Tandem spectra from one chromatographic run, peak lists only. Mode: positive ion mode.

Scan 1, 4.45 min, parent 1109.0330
1109.0309 | 55
951.9596 | 16
951.4571 | 31
950.9592 | 40
422.2377 | 13
416.2373 | 20
415.2350 | 100
212.1033 | 35
211.1441 | 26
183.1498 | 14

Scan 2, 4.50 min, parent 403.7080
298.1583 | 15
245.1271 | 17
227.1019 | 30
217.1313 | 19
199.1058 | 21
169.0972 | 41
166.0865 | 32
141.1036 | 24
121.0853 | 13
120.0810 | 100

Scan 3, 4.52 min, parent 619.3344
558.0168 | 34
540.0054 | 100
477.9910 | 40
475.9929 | 22
455.9884 | 22
393.9709 | 21
247.1445 | 30
227.1026 | 23
219.1493 | 52
120.0812 | 46

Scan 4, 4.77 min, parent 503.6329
371.1895 | 4
334.1724 | 7
277.1544 | 6
249.1595 | 15
221.0920 | 6
193.0975 | 13
137.0788 | 9
136.0762 | 100
119.0502 | 5
86.0982 | 10

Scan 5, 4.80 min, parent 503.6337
334.1769 | 5
277.1548 | 4
258.1082 | 4
253.1649 | 6
249.1610 | 15
221.0920 | 5
193.0979 | 13
137.0795 | 10
136.0757 | 100
86.0972 | 11

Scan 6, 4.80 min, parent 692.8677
676.3685 | 36
394.2139 | 31
326.1707 | 21
296.1470 | 21
295.1438 | 100
268.1535 | 19
267.1493 | 96
227.1038 | 27
217.1347 | 18
120.0813 | 73

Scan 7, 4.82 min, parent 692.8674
676.3646 | 34
394.2125 | 25
326.1707 | 24
296.1472 | 18
295.1441 | 90
268.1526 | 20
267.1491 | 100
227.1036 | 30
217.1309 | 18
120.0812 | 88

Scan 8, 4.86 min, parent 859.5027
859.5002 | 100
850.5016 | 48
731.4537 | 63
730.9520 | 59
441.3090 | 46
258.1088 | 95
231.1708 | 43
230.1136 | 85
197.1284 | 83
169.1346 | 64

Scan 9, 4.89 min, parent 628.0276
625.0349 | 17
421.1743 | 20
292.1299 | 75
275.1020 | 17
231.1697 | 41
197.1259 | 18
181.0977 | 47
169.1318 | 23
136.0757 | 100
86.0980 | 19

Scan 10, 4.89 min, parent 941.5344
941.5365 | 100
731.4542 | 22
730.9520 | 25
730.3750 | 23
441.3087 | 27
421.1710 | 73
292.1295 | 99
231.1704 | 22
181.0966 | 33
136.0755 | 51

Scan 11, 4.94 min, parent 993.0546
762.4117 | 47
762.0783 | 67
761.7424 | 41
654.3672 | 32
653.3618 | 100
638.3527 | 33
635.3508 | 24
453.2435 | 56
340.1615 | 24
244.1670 | 23

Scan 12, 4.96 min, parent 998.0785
998.0777 | 100
843.4603 | 18
730.9498 | 16
535.2585 | 16
534.2556 | 52
441.3081 | 34
405.2133 | 55
277.1551 | 19
258.1082 | 34
249.1596 | 29

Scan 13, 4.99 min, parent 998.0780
998.0801 | 100
843.4625 | 20
730.9531 | 20
534.2556 | 68
441.3094 | 31
405.2116 | 63
277.1543 | 23
258.1082 | 55
249.1590 | 28
136.0771 | 21

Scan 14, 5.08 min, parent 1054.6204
1054.6202 | 100
648.3438 | 23
647.3397 | 56
518.2974 | 22
441.3077 | 33
421.1732 | 31
390.2385 | 17
292.1291 | 38
227.1757 | 34
136.0761 | 18

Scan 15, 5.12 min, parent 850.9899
550.2859 | 34
441.3068 | 41
438.2049 | 29
437.2017 | 100
409.2072 | 65
338.1344 | 59
231.1702 | 70
183.1484 | 29
169.1351 | 65
86.0983 | 34

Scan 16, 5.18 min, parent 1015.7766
999.5258 | 49
886.4478 | 61
773.4037 | 45
772.3972 | 86
655.3703 | 36
654.8698 | 45
428.2133 | 47
268.1636 | 31
183.1498 | 40
136.0769 | 100

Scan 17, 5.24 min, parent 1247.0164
1247.0132 | 81
1152.6960 | 50
1151.6888 | 94
1139.5693 | 78
1139.0724 | 73
928.9896 | 66
872.4471 | 60
731.4510 | 62
730.9523 | 78
441.3080 | 100

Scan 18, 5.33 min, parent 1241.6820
1241.6826 | 100
1151.6953 | 79
1132.0774 | 63
1131.5742 | 91
1131.0726 | 83
920.9932 | 66
864.9510 | 70
864.4490 | 73
730.9532 | 75
441.3076 | 75

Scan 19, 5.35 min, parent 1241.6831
1241.6846 | 100
1151.6936 | 83
1131.5751 | 95
1131.0748 | 79
864.9525 | 80
864.4497 | 87
734.3740 | 72
730.9525 | 76
649.3221 | 77
441.3071 | 89

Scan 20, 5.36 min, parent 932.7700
779.3984 | 54
722.8555 | 53
649.8237 | 60
649.3224 | 86
613.8030 | 47
261.1238 | 45
233.1286 | 56
231.1706 | 100
171.1129 | 43
143.1183 | 79

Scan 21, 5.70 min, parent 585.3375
585.3381 | 43
372.2205 | 9
371.2186 | 23
365.1060 | 9
324.2149 | 6
217.1271 | 12
216.1231 | 100
202.1084 | 9
159.0659 | 9
123.1176 | 18

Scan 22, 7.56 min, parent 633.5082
633.5073 | 100
489.3952 | 7
468.4147 | 5
467.4104 | 11
433.3321 | 5
412.3466 | 9
411.3390 | 13
405.3020 | 6
384.3160 | 5
383.3141 | 18

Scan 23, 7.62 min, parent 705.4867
366.1082 | 10
365.1060 | 100
333.1900 | 9
177.1113 | 12
166.0905 | 9
163.0620 | 7
155.1004 | 6
145.0477 | 6
133.0867 | 28
89.0609 | 11

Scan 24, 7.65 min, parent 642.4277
639.4063 | 29
333.1852 | 18
221.1382 | 19
177.1108 | 41
166.0895 | 24
155.0998 | 24
133.0873 | 100
124.0817 | 18
117.0907 | 16
89.0613 | 47

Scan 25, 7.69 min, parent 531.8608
333.1880 | 23
289.1642 | 13
221.1405 | 13
177.1126 | 53
144.0775 | 18
133.0865 | 100
124.0826 | 17
117.0910 | 20
102.0690 | 15
89.0613 | 86

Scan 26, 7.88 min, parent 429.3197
429.3193 | 100
279.0385 | 5
166.0924 | 9
165.0902 | 78
164.1051 | 5
164.0845 | 6
163.0752 | 4
137.0966 | 4

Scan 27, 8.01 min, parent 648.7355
569.3073 | 7
525.2850 | 8
481.2665 | 10
310.2814 | 12
309.2799 | 39
185.0780 | 6
184.0746 | 100
177.1131 | 7
133.0869 | 6
89.0612 | 9

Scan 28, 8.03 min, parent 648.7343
569.3132 | 9
525.2920 | 11
437.2362 | 7
310.2865 | 15
309.2794 | 51
185.0772 | 5
184.0744 | 100
177.1093 | 6
133.0878 | 12
89.0604 | 7

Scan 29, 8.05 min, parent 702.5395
702.5347 | 14
504.3101 | 11
503.3081 | 48
365.1074 | 84
310.2839 | 17
309.2798 | 78
177.1121 | 30
134.0897 | 11
133.0866 | 100
89.0611 | 38

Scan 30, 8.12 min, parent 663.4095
622.0360 | 10
525.2910 | 11
481.2682 | 10
437.2412 | 11
393.2116 | 9
365.1053 | 9
310.2853 | 19
309.2819 | 100
265.2534 | 10
133.0872 | 20

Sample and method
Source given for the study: food metagenome
Mass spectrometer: maXis
Study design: Untargeted LC-MS/MS metabolomics of non-fermented liquid foods and beverages such as sauces, juices, milks and sodas, from the Global FoodOmics project. Samples are ethanol extracts of diverse food items, with blanks and a standard mix as controls.
Method: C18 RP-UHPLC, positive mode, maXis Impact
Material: Milk_cows_fluid_1_fat
Extract: ethanol
Title: GFOP - Food - Plate8 normalLQ
Repository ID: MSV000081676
